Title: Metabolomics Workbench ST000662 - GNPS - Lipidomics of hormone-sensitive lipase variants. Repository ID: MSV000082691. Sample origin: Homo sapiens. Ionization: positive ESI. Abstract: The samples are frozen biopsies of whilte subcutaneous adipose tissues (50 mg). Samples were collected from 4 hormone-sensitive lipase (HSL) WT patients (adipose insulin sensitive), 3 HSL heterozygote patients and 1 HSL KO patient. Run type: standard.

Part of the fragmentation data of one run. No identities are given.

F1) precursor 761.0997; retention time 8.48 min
506.1066 : 100.0, 281.0514 : 92.1, 282.0517 : 82.5
283.0492 : 79.6, 505.1068 : 74.5, 504.1089 : 57.4
431.0879 : 56.9, 432.0882 : 55.2, 430.0904 : 48.2
343.0164 : 44.2, 342.0190 : 40.7, 284.0496 : 40.0
417.0356 : 36.2, 341.0181 : 35.6, 357.0686 : 35.4
418.0358 : 33.9, 356.0709 : 33.2, 221.0842 : 31.3
416.0381 : 30.2, 344.0168 : 28.0, 355.0704 : 27.2
429.0889 : 27.0

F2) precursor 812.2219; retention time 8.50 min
812.2238 : 100.0, 618.0055 : 64.5, 618.1813 : 42.5
617.1792 : 10.9, 441.9879 : 7.3, 69.0472 : 6.5
575.9587 : 3.6, 531.8991 : 3.6, 507.0651 : 3.3
616.1671 : 3.1, 460.9532 : 2.1, 400.9848 : 2.1
515.8986 : 2.0

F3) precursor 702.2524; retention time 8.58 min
702.2524 : 100.0, 223.0818 : 13.7, 297.1012 : 13.1
221.0840 : 12.9, 371.1203 : 12.5, 685.2257 : 10.2
222.0848 : 8.0, 295.1032 : 6.3, 283.0490 : 6.2
373.1185 : 6.0, 296.1040 : 5.7, 372.1205 : 5.7
209.0297 : 4.8, 207.0318 : 4.5, 370.1230 : 4.3
298.1021 : 4.3, 369.1220 : 3.5, 299.0992 : 3.3
281.0511 : 3.3, 147.0652 : 3.2, 224.0827 : 3.2
282.0518 : 2.9

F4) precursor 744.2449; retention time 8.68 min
744.2414 : 100.0, 281.0505 : 14.5, 221.0836 : 14.1
369.1234 : 11.3, 429.0912 : 7.7, 295.1018 : 6.9
207.0329 : 5.9, 355.0690 : 5.6, 267.0386 : 4.4
609.9886 : 4.3, 341.0188 : 3.8, 207.0671 : 3.7
595.9333 : 3.5, 667.1815 : 3.2, 147.0660 : 3.1
415.0442 : 3.1, 221.0470 : 3.0, 691.5045 : 2.8
281.0857 : 2.5, 193.0161 : 2.5, 415.1077 : 2.4
684.0345 : 2.3

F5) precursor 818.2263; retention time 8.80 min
818.2245 : 100.0, 355.0695 : 18.0, 521.4550 : 6.8
281.0504 : 6.4, 519.4421 : 4.8, 601.5181 : 4.4
503.1074 : 4.1, 547.4714 : 4.0, 429.0895 : 3.6
341.0176 : 3.6, 573.4908 : 3.5, 221.0828 : 3.4
800.0684 : 2.7, 545.4575 : 2.6, 415.0374 : 2.4
575.5017 : 2.2, 577.1231 : 2.1, 801.7075 : 1.8
758.0248 : 1.7, 758.5105 : 1.7, 445.1190 : 1.6
400.9841 : 1.5

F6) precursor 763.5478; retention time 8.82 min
763.5557 : 100.0, 184.0735 : 11.1, 59.0645 : 5.6
703.5632 : 3.6, 745.6315 : 2.2, 185.0757 : 2.1
745.5225 : 1.3, 727.4790 : 1.0, 703.2029 : 0.9
433.2730 : 0.8, 283.0457 : 0.7, 745.9705 : 0.7
715.9503 : 0.7, 761.2053 : 0.7, 761.1569 : 0.6
703.4854 : 0.5, 703.9534 : 0.5, 284.0527 : 0.5
522.9487 : 0.5

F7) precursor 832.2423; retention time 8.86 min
355.0694 : 100.0, 832.2379 : 99.3, 503.1066 : 50.8
281.0508 : 50.4, 429.0881 : 48.2, 221.0841 : 34.1
415.0362 : 31.1, 577.1254 : 30.1, 341.0176 : 27.5
815.2126 : 17.5, 266.9992 : 16.2, 295.1032 : 16.1
400.9845 : 13.1, 207.0324 : 12.8, 489.0552 : 12.0
147.0657 : 11.3, 829.6010 : 9.8, 326.9660 : 9.0
369.1216 : 8.0, 299.0619 : 6.2, 475.0032 : 3.1

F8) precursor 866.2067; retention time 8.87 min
866.2128 : 100.0, 355.0681 : 35.8, 281.0499 : 27.3
341.0159 : 23.9, 415.0352 : 23.2, 221.0834 : 19.7
400.9817 : 16.8, 429.0871 : 16.4, 266.9977 : 16.1
326.9643 : 13.0, 207.0315 : 12.2, 147.0651 : 9.1
489.0556 : 8.7, 503.1089 : 8.6, 299.0606 : 5.9
832.2322 : 5.4, 295.1010 : 4.8, 359.0234 : 4.7
475.0035 : 4.1, 549.0264 : 3.6, 460.9523 : 3.1
239.0927 : 3.1

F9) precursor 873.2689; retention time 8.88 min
873.2649 : 100.0, 59.0650 : 40.6, 870.4911 : 7.2

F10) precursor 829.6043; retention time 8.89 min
618.0035 : 100.0, 812.0309 : 53.6, 618.0275 : 29.3
829.6150 : 22.4, 563.4053 : 18.9, 565.4475 : 14.6
441.9949 : 14.0, 811.7059 : 14.0, 518.1353 : 13.9
573.4886 : 11.7, 565.4157 : 8.7, 550.3990 : 8.6
285.1126 : 8.3, 459.9901 : 7.9, 301.1489 : 6.4

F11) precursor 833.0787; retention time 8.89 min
355.0697 : 100.0, 356.0703 : 85.8, 578.1254 : 62.8
281.0509 : 52.7, 504.1079 : 48.4, 430.0898 : 42.3
429.0884 : 40.1, 282.0515 : 38.6, 221.0844 : 36.1
503.1074 : 35.6, 416.0382 : 31.7, 341.0182 : 26.5
415.0365 : 25.1, 816.2138 : 24.0, 222.0850 : 22.7
342.0191 : 21.3, 266.9995 : 16.5, 295.1034 : 14.9
577.1263 : 14.4, 207.0327 : 13.4, 147.0661 : 12.9
296.1049 : 12.6

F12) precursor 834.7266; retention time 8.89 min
355.0704 : 100.0, 357.0687 : 92.7, 356.0713 : 90.7
281.0519 : 49.9, 358.0688 : 45.5, 282.0521 : 33.7
221.0847 : 33.5, 283.0495 : 31.1, 505.1064 : 21.3
431.0882 : 20.8, 430.0895 : 19.2, 222.0854 : 18.4
506.1061 : 18.0, 341.0183 : 17.7, 417.0353 : 16.6
504.1083 : 16.0, 343.0164 : 14.6, 342.0190 : 14.1
223.0820 : 13.9, 429.0885 : 13.9, 416.0374 : 13.6
266.9995 : 12.9

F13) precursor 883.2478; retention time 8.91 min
883.2504 : 100.0, 69.0473 : 11.5, 790.9191 : 0.9
880.9890 : 0.8, 823.4946 : 0.6, 790.9525 : 0.6
823.5663 : 0.5

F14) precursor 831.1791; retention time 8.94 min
355.0705 : 100.0, 619.0107 : 74.8, 813.0440 : 46.9
281.0513 : 34.5, 618.0038 : 30.0, 503.1063 : 22.4
221.0848 : 19.7, 577.1155 : 16.2, 429.0891 : 16.0
683.0145 : 14.7, 724.3438 : 14.6, 829.6146 : 14.4
415.3576 : 11.5, 771.0491 : 10.4, 576.9647 : 10.0
637.0276 : 10.0, 546.9944 : 9.7, 621.0409 : 9.3
795.3956 : 8.8, 637.0048 : 7.9, 637.1772 : 7.9
770.9846 : 6.9

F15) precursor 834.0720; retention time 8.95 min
355.0710 : 100.0, 357.0692 : 81.0, 356.0717 : 61.4
281.0521 : 45.4, 221.0851 : 29.5, 505.1068 : 26.1
283.0497 : 23.0, 431.0883 : 22.1, 282.0524 : 19.4
429.0895 : 17.5, 579.1252 : 15.9, 341.0186 : 15.1
417.0354 : 14.4, 817.2139 : 14.0, 503.1081 : 13.7
415.0374 : 12.4, 430.0907 : 12.2, 504.1083 : 11.7
343.0164 : 11.0, 831.5909 : 10.1, 223.0824 : 9.8
222.0857 : 9.7

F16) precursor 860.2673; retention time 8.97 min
860.2703 : 100.0, 800.4315 : 5.1, 778.2343 : 4.2
837.2002 : 2.5, 563.5008 : 2.4, 561.4894 : 2.0
601.5212 : 1.6, 782.5807 : 1.5, 575.5020 : 1.2
843.7441 : 1.2, 589.5104 : 1.1, 800.5738 : 1.0
843.6568 : 1.0, 843.7105 : 1.0, 603.5389 : 0.8
587.4822 : 0.8, 400.9733 : 0.7, 443.0371 : 0.7
800.1830 : 0.7, 744.4601 : 0.6, 295.1122 : 0.6
355.0717 : 0.6

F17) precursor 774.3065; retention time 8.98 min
221.0848 : 100.0, 295.1039 : 67.7, 369.1224 : 55.3
371.1207 : 54.5, 757.2469 : 40.3, 297.1017 : 39.4
223.0820 : 36.0, 222.0852 : 33.8, 370.1236 : 32.9
296.1046 : 31.0, 281.0519 : 29.3, 207.0325 : 28.5
283.0491 : 17.1, 147.0658 : 16.8, 282.0519 : 13.6
445.1390 : 12.1, 209.0302 : 10.0, 208.0327 : 9.2
443.1409 : 7.3, 771.8170 : 5.7, 444.1425 : 5.6
355.0699 : 5.5

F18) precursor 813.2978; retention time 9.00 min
813.2975 : 100.0, 619.0106 : 21.0, 59.0634 : 19.5
619.1776 : 11.6, 618.1823 : 6.3, 795.0372 : 5.5
618.0029 : 4.9, 601.0139 : 4.2, 441.9872 : 3.6
617.1762 : 3.4, 811.0944 : 2.3, 547.4072 : 2.2
603.0303 : 2.1, 516.9188 : 2.0, 427.0122 : 1.8
595.9402 : 1.6, 195.0331 : 1.5, 753.1195 : 1.5
811.0418 : 1.4, 795.0899 : 1.4, 795.2132 : 1.4
778.6960 : 1.4

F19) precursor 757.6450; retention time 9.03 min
757.6487 : 100.0, 503.1108 : 7.3, 281.0504 : 7.1
59.0643 : 6.6, 716.4593 : 6.3, 429.0892 : 3.6
341.0186 : 3.4, 699.4969 : 3.1, 415.0346 : 2.6
355.0682 : 2.2, 698.0608 : 1.8, 655.9472 : 1.5
221.0858 : 1.5, 484.3748 : 1.4, 697.9696 : 1.0
326.9636 : 0.9, 579.5314 : 0.9, 147.0665 : 0.9
712.0212 : 0.8, 755.2615 : 0.7, 445.2104 : 0.7
739.4630 : 0.7

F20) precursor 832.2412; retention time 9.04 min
832.2399 : 100.0, 355.0708 : 31.6, 281.0515 : 10.5
429.0890 : 6.1, 503.1069 : 6.1, 221.0846 : 5.6
415.0372 : 4.1, 341.0185 : 4.0, 577.1262 : 2.8
266.9994 : 1.8, 815.2142 : 1.6, 207.0327 : 1.3
295.1041 : 1.3, 147.0659 : 1.3, 400.9841 : 1.2
829.5983 : 1.1, 489.0567 : 1.0

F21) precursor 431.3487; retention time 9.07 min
237.0830 : 100.0, 195.0359 : 71.2, 116.9687 : 22.4
431.3520 : 18.9, 134.9790 : 4.3, 167.0702 : 3.9

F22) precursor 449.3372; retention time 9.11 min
59.0637 : 100.0, 449.3392 : 89.1, 195.0364 : 13.1
388.9695 : 12.3, 386.9691 : 12.3, 388.9885 : 6.9
116.9686 : 6.3, 370.9452 : 6.0, 314.9471 : 5.5
312.9475 : 5.5, 386.9467 : 4.6, 386.9883 : 4.6
217.0171 : 4.6, 328.9623 : 4.2, 326.9646 : 4.2
149.0268 : 3.8, 432.3378 : 3.2

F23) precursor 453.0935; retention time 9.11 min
259.0649 : 100.0, 453.0931 : 46.8, 217.0180 : 32.6

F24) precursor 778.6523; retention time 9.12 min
743.6202 : 100.0, 778.6589 : 78.5, 473.3304 : 37.6
221.0479 : 26.6, 725.6094 : 14.4, 761.6370 : 12.3
461.2914 : 8.8, 237.0436 : 6.2, 491.3410 : 5.3
193.0172 : 4.8, 731.5796 : 4.6, 713.5673 : 3.8
209.0103 : 3.7

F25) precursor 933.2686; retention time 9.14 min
933.2696 : 100.0, 873.4550 : 12.9, 739.0113 : 12.6
59.0640 : 8.1, 898.7615 : 3.9, 873.0461 : 3.9
651.5434 : 3.3, 634.5879 : 3.3, 914.9980 : 3.2
911.7963 : 3.2, 897.4474 : 3.1, 875.6698 : 3.1
931.0414 : 2.7, 632.5817 : 2.6, 616.5067 : 2.6
603.1718 : 2.6, 520.9631 : 2.4, 916.7504 : 2.4
916.1440 : 2.4, 893.7230 : 2.3, 889.0416 : 2.3
882.7574 : 2.3

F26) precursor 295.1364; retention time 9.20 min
237.0832 : 100.0, 195.0359 : 90.6, 116.9686 : 61.4
134.9790 : 7.9, 295.1369 : 3.9, 152.9890 : 3.0

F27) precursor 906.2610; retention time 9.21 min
906.2573 : 100.0, 429.0881 : 93.3, 355.0696 : 65.3
281.0510 : 32.2, 341.0175 : 31.4, 221.0843 : 27.1
503.1073 : 27.0, 889.2318 : 20.6, 295.1033 : 19.8
415.0370 : 16.8, 207.0324 : 12.4, 651.1444 : 11.7
577.1259 : 11.2, 489.0555 : 10.9, 369.1221 : 10.6
266.9992 : 10.5, 400.9847 : 9.7, 903.3846 : 8.8
147.0658 : 8.0, 475.0030 : 4.2, 326.9659 : 4.0
359.0285 : 3.5

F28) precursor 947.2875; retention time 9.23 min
947.2847 : 100.0, 59.0649 : 28.3, 944.2754 : 5.9

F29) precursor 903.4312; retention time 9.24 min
604.5366 : 100.0, 603.5339 : 48.0, 606.5559 : 14.4
602.5245 : 14.0, 601.5243 : 9.2, 886.7852 : 9.1
605.5502 : 6.9, 903.4316 : 5.5, 862.5697 : 4.3
623.4930 : 3.4, 630.5532 : 3.1

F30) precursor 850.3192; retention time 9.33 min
577.5185 : 100.0, 551.5021 : 48.6, 221.0837 : 34.3
371.1202 : 27.1, 297.1012 : 25.2, 223.0817 : 23.7
295.1030 : 23.0, 833.2647 : 19.9, 222.0851 : 19.2
296.1040 : 16.4, 369.1212 : 13.8, 370.1234 : 13.8
372.1212 : 12.0, 549.4866 : 11.4, 207.0318 : 9.8
283.0486 : 9.2, 281.0519 : 8.9, 298.1033 : 8.4
815.6635 : 7.5, 373.1182 : 7.1, 605.5492 : 6.9
550.4888 : 6.7

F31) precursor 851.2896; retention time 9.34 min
851.2840 : 100.0, 578.5211 : 17.3, 577.5172 : 10.1
552.5038 : 7.9, 791.5556 : 5.5, 551.5016 : 5.0
221.0835 : 4.6, 223.0820 : 4.0, 371.1203 : 3.6
297.1009 : 3.5, 816.6647 : 3.2, 372.1219 : 3.0
761.5071 : 3.0, 222.0857 : 2.9, 834.2640 : 2.8
295.1040 : 2.5, 296.1037 : 2.4, 298.1013 : 2.0
373.1148 : 2.0, 550.4905 : 1.6, 283.0474 : 1.5
209.0296 : 1.5

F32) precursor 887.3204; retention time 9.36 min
887.3204 : 100.0, 59.0639 : 11.6, 827.7137 : 10.8
590.5197 : 6.5, 743.6229 : 5.8, 587.5041 : 4.5
827.1248 : 3.4, 805.5931 : 2.9, 578.5228 : 2.7
870.7616 : 2.6, 827.0406 : 2.4, 836.5552 : 2.2
827.6584 : 2.2, 827.7552 : 2.2, 602.5224 : 2.1
588.5041 : 2.1, 600.5129 : 1.9, 589.5150 : 1.9
693.2044 : 1.8, 827.4698 : 1.7, 804.4913 : 1.7
804.5288 : 1.7

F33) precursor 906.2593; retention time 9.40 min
906.2609 : 100.0, 429.0897 : 23.6, 355.0709 : 16.0
341.0188 : 6.2, 281.0516 : 5.2, 221.0847 : 4.5
503.1088 : 2.3, 889.2338 : 1.9, 295.1039 : 1.9
415.0372 : 1.6, 207.0326 : 1.4, 266.9998 : 1.0
903.3844 : 0.9, 651.1453 : 0.9, 489.0558 : 0.9
400.9858 : 0.9, 577.1268 : 0.8, 147.0660 : 0.8
369.1225 : 0.8

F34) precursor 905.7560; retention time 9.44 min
905.7588 : 100.0, 606.5525 : 8.2, 429.0891 : 8.0
355.0698 : 5.5, 604.5374 : 4.8, 605.5480 : 4.4
603.5355 : 2.8, 341.0193 : 2.1, 281.0516 : 2.0
221.0846 : 1.4, 623.5023 : 1.4, 295.1037 : 0.9
632.5686 : 0.8, 625.5179 : 0.7, 889.2372 : 0.7
503.1092 : 0.7, 601.5198 : 0.6, 415.0379 : 0.6
207.0320 : 0.6, 578.5251 : 0.6, 577.5245 : 0.5

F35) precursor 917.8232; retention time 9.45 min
917.8275 : 100.0, 899.7641 : 5.9, 59.0639 : 5.9
857.7114 : 5.3, 827.6628 : 5.2, 822.4785 : 3.7
905.7646 : 3.2, 575.3804 : 2.5, 617.5552 : 2.1
799.6248 : 1.7, 618.5206 : 1.6, 323.0999 : 1.6
857.5413 : 1.3, 815.6611 : 1.3, 617.5159 : 1.2
604.5386 : 1.2, 618.5557 : 1.1, 882.5554 : 1.1
882.5880 : 1.0, 852.5328 : 0.9, 840.4896 : 0.9
602.5242 : 0.8

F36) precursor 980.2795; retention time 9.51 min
980.2773 : 100.0, 503.1069 : 63.9, 429.0884 : 61.3
355.0700 : 44.7, 281.0513 : 38.4, 341.0180 : 24.6
963.2526 : 23.9, 221.0845 : 22.7, 415.0372 : 19.0
295.1036 : 17.5, 369.1228 : 13.1, 207.0329 : 10.4
977.1682 : 8.3, 147.0660 : 7.4, 266.9997 : 6.3
725.1643 : 5.8, 489.0561 : 5.5, 400.9856 : 5.2
299.0624 : 5.1, 577.1263 : 5.0, 326.9665 : 4.4
651.1454 : 4.1

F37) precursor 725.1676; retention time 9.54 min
281.0518 : 100.0, 725.1647 : 95.7, 503.1067 : 87.8
429.0894 : 66.6, 355.0718 : 50.5, 341.0188 : 47.3
221.0835 : 27.6, 415.0375 : 26.6, 295.1046 : 19.7
147.0646 : 16.8, 531.2800 : 13.5, 369.1186 : 13.0
621.0328 : 8.9, 207.0318 : 8.8, 266.9961 : 8.2
326.9683 : 5.5, 665.4598 : 5.0, 665.0140 : 5.0
299.0598 : 4.8, 221.1018 : 4.7, 400.9821 : 3.9
475.0033 : 3.8

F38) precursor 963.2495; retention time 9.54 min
963.2508 : 100.0, 429.0888 : 54.3, 503.1064 : 44.2
355.0688 : 33.0, 281.0520 : 31.2, 341.0172 : 20.0
221.0834 : 11.6, 415.0363 : 9.9, 295.1042 : 5.5
299.0623 : 4.1, 147.0650 : 4.0, 207.0311 : 4.0
725.1626 : 3.9, 489.0558 : 3.5, 369.1212 : 2.8
947.2091 : 2.5, 267.0002 : 2.4, 280.1897 : 1.8

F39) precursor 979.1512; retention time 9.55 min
429.0895 : 100.0, 355.0757 : 65.4, 341.0227 : 63.8
281.0523 : 59.1, 503.1098 : 52.3, 415.0333 : 37.9
221.0899 : 33.2, 919.5657 : 25.1, 943.7958 : 19.0
979.1608 : 12.9, 963.2469 : 12.8, 503.1320 : 9.3
217.0208 : 9.1, 369.1328 : 7.9, 654.9419 : 5.3
544.9811 : 4.8, 299.0645 : 3.6

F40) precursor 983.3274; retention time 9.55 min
430.0919 : 100.0, 431.0895 : 98.9, 429.0902 : 91.4
505.1071 : 91.1, 504.1100 : 86.3, 281.0523 : 80.1
355.0711 : 76.2, 506.1069 : 73.9, 356.0721 : 66.7
432.0895 : 64.0, 357.0695 : 60.3, 966.2528 : 59.9
503.1086 : 59.7, 282.0529 : 57.4, 283.0500 : 48.1
221.0852 : 48.1, 341.0194 : 37.6, 342.0202 : 30.7
358.0700 : 29.3, 343.0172 : 28.8, 222.0860 : 26.4
980.1609 : 22.2

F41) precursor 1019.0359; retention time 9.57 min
728.9318 : 100.0, 854.9272 : 72.2, 1000.9605 : 65.1
1017.1772 : 59.1, 1001.5051 : 58.6, 975.0137 : 57.9
959.4221 : 57.4, 691.6440 : 48.7, 1000.8111 : 39.1
958.9612 : 38.2, 807.0341 : 35.1, 610.9889 : 30.5
386.9670 : 20.2, 941.5436 : 19.0, 461.9528 : 13.3

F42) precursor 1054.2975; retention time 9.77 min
1054.2953 : 100.0, 355.0696 : 50.7, 503.1060 : 43.3
429.0877 : 40.6, 281.0508 : 28.8, 1037.2705 : 28.0
577.1254 : 22.8, 221.0839 : 19.8, 341.0178 : 16.5
295.1030 : 15.6, 415.0362 : 14.6, 369.1219 : 12.6
207.0322 : 8.3, 1050.9514 : 8.0, 266.9991 : 5.9
147.0657 : 5.5, 489.0547 : 5.4, 799.1824 : 4.6
1021.2399 : 4.4, 400.9847 : 4.4, 299.0619 : 3.5
326.9659 : 3.1

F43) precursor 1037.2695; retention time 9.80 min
1037.2727 : 100.0, 355.0709 : 49.3, 503.1092 : 28.0
429.0904 : 25.5, 281.0520 : 16.2, 221.0853 : 8.9
577.1266 : 7.6, 341.0196 : 7.5, 1021.2375 : 6.2
415.0369 : 5.5, 295.1042 : 4.7, 369.1226 : 3.2
207.0333 : 2.4, 799.1776 : 2.2, 266.9980 : 2.0
725.1705 : 1.7, 147.0658 : 1.6, 299.0634 : 1.6
521.4600 : 1.5, 547.4680 : 1.5

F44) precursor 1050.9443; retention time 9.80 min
856.7512 : 100.0, 355.0740 : 42.5, 415.0305 : 26.7
1037.6532 : 23.4, 999.7993 : 23.0, 1015.8455 : 20.9
905.7480 : 13.1, 825.6972 : 12.5, 217.0178 : 10.7
281.0574 : 9.8, 1014.9316 : 9.3, 983.7792 : 9.1
209.0481 : 8.4, 999.8374 : 6.9, 341.0234 : 5.4
147.0666 : 5.3, 295.1003 : 5.0, 1015.7924 : 4.6
943.8221 : 4.5, 729.5298 : 3.9

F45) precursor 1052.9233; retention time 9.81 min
859.0251 : 100.0, 281.0552 : 38.9, 1051.0557 : 35.4
992.6481 : 34.4, 429.0882 : 33.9, 1035.0715 : 26.3
949.7295 : 25.2, 665.0120 : 21.1, 1008.7707 : 17.3
990.7202 : 17.2, 985.7934 : 17.1, 909.7963 : 16.5
355.0648 : 15.4, 355.0798 : 15.4, 985.7602 : 8.6
503.1224 : 6.1

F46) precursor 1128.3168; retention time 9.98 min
1128.3131 : 100.0, 429.0876 : 36.8, 355.0695 : 33.5
1111.2881 : 26.1, 503.1061 : 24.5, 281.0508 : 17.5
221.0839 : 14.0, 577.1257 : 12.6, 341.0178 : 12.2
295.1028 : 11.7, 369.1220 : 9.9, 415.0366 : 8.4
651.1443 : 7.6, 207.0322 : 5.9, 1124.7319 : 5.8
1095.2573 : 4.5, 489.0551 : 4.1, 266.9991 : 3.6
147.0657 : 3.5, 873.2015 : 3.0, 400.9847 : 2.8
299.0619 : 1.9

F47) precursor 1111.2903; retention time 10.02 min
1111.2903 : 100.0, 429.0897 : 38.7, 355.0707 : 38.2
503.1073 : 15.0, 281.0511 : 12.5, 221.0847 : 9.0
341.0183 : 8.8, 1095.2603 : 7.5, 577.1260 : 5.7
295.1030 : 4.1, 415.0378 : 3.4, 651.1448 : 3.1
369.1213 : 2.8, 207.0325 : 2.4, 901.7282 : 2.1
873.2003 : 2.0, 267.0003 : 1.8, 147.0656 : 1.3
602.5197 : 1.2

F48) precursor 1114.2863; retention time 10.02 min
1114.2914 : 100.0, 355.0697 : 13.2, 429.0884 : 10.9
430.0887 : 8.9, 431.0880 : 7.2, 356.0720 : 6.8
281.0518 : 5.5, 357.0687 : 5.3, 1098.2579 : 4.8
221.0852 : 4.2, 432.0861 : 3.3, 503.1067 : 3.1
504.1099 : 3.1, 282.0533 : 2.9, 505.1075 : 2.8
341.0180 : 2.5, 369.1211 : 2.5, 295.1026 : 2.2
283.0496 : 2.2, 371.1076 : 2.1, 506.1044 : 1.9
358.0649 : 1.8

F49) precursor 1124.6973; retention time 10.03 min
1106.9084 : 100.0, 1064.2623 : 98.1, 1064.5522 : 98.1
357.0633 : 63.9, 342.0198 : 55.6, 1064.6489 : 49.0
1064.7332 : 36.8, 221.0816 : 33.5, 207.0439 : 21.6
826.6980 : 21.6, 429.0899 : 15.6

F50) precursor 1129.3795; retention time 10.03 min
429.0895 : 100.0, 355.0711 : 93.7, 430.0918 : 78.1
1112.2925 : 72.3, 356.0720 : 60.6, 281.0525 : 49.4
503.1088 : 48.1, 504.1098 : 41.5, 221.0853 : 39.8
341.0194 : 29.0, 295.1044 : 25.4, 282.0528 : 21.7
369.1235 : 17.8, 578.1280 : 17.6, 342.0197 : 15.9
577.1269 : 15.7, 1125.7363 : 15.7, 415.0381 : 15.3
222.0859 : 14.4, 207.0332 : 12.4, 296.1053 : 11.6
1096.2633 : 11.0

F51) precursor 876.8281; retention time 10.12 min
577.5191 : 100.0, 603.5347 : 62.5, 579.5284 : 8.9
575.5024 : 8.8, 576.5071 : 6.2, 578.5213 : 4.9
602.5223 : 4.8, 859.7719 : 4.5, 605.5475 : 3.2

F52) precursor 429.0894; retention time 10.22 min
429.0881 : 100.0, 371.0532 : 77.5, 165.0905 : 67.7
341.0177 : 63.4, 195.0360 : 42.5, 235.0662 : 15.9
147.0647 : 14.0, 116.9684 : 13.2, 205.1221 : 12.2
193.0197 : 12.2, 329.0056 : 11.8, 207.0318 : 9.3
235.1819 : 8.7, 73.0490 : 7.1, 324.9817 : 6.7
268.9497 : 6.7, 59.0628 : 6.2, 310.9980 : 5.6
235.1302 : 4.2, 237.0797 : 4.0, 373.3054 : 4.0
359.0357 : 3.8

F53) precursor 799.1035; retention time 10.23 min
411.0473 : 100.0, 217.0180 : 64.8, 605.0752 : 31.8
799.1063 : 19.2, 587.0601 : 7.0

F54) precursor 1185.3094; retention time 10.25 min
1185.3055 : 100.0, 429.0890 : 29.6, 355.0695 : 19.3
503.1071 : 17.6, 281.0511 : 9.5, 221.0837 : 5.1
341.0166 : 5.0, 1169.2865 : 4.2, 577.1240 : 3.8
369.1254 : 3.7, 295.1026 : 3.6, 947.2151 : 3.3
725.1716 : 2.3, 415.0339 : 1.7, 207.0330 : 1.4
1169.2609 : 1.4, 1169.3340 : 1.2, 267.0028 : 0.9
147.0635 : 0.9

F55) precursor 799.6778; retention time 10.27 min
799.6738 : 100.0, 411.0465 : 17.1, 412.0500 : 15.4
217.0178 : 12.8, 606.0773 : 8.3, 218.0217 : 3.8
605.0726 : 3.0, 525.4763 : 1.9, 526.4855 : 1.9
588.0639 : 1.7, 523.4739 : 1.2, 524.4738 : 1.0
553.5106 : 1.0, 554.5225 : 0.6, 540.4987 : 0.6
797.1451 : 0.6, 517.4252 : 0.6, 537.4893 : 0.5
393.0382 : 0.5

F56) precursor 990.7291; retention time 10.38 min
905.7574 : 100.0, 990.7326 : 92.0, 603.0276 : 13.8
797.0582 : 10.6, 908.7672 : 4.3, 955.7708 : 3.7
623.4990 : 3.4

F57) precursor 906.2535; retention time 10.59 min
906.2601 : 100.0, 881.7545 : 42.0, 606.5499 : 33.2
605.5444 : 31.3, 607.5558 : 21.7, 604.5374 : 19.8
429.0891 : 17.8, 355.0706 : 13.0, 603.5335 : 9.3
577.5176 : 5.6, 633.5771 : 5.1, 624.4998 : 4.5
503.1079 : 4.3, 341.0188 : 4.3, 578.5212 : 4.2
623.4991 : 4.1, 625.5115 : 3.6, 903.9368 : 3.4
221.0842 : 3.2, 602.5242 : 3.1, 626.5259 : 2.9
295.1026 : 2.7

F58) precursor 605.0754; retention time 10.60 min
217.0178 : 100.0, 411.0461 : 90.3, 605.0721 : 10.8

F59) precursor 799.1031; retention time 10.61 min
411.0471 : 100.0, 217.0179 : 55.8, 605.0731 : 37.7
799.1043 : 20.4, 587.0602 : 5.5

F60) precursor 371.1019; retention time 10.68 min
195.0363 : 100.0, 355.0703 : 66.2, 116.9686 : 52.5
266.9992 : 42.8, 329.0080 : 30.2, 371.1006 : 23.6
310.9969 : 15.3, 268.9505 : 13.7, 73.0494 : 10.9
281.0510 : 8.9, 250.9689 : 8.4, 353.0446 : 7.6
129.0556 : 5.0, 134.9790 : 4.9, 184.8554 : 4.8
265.0187 : 3.9
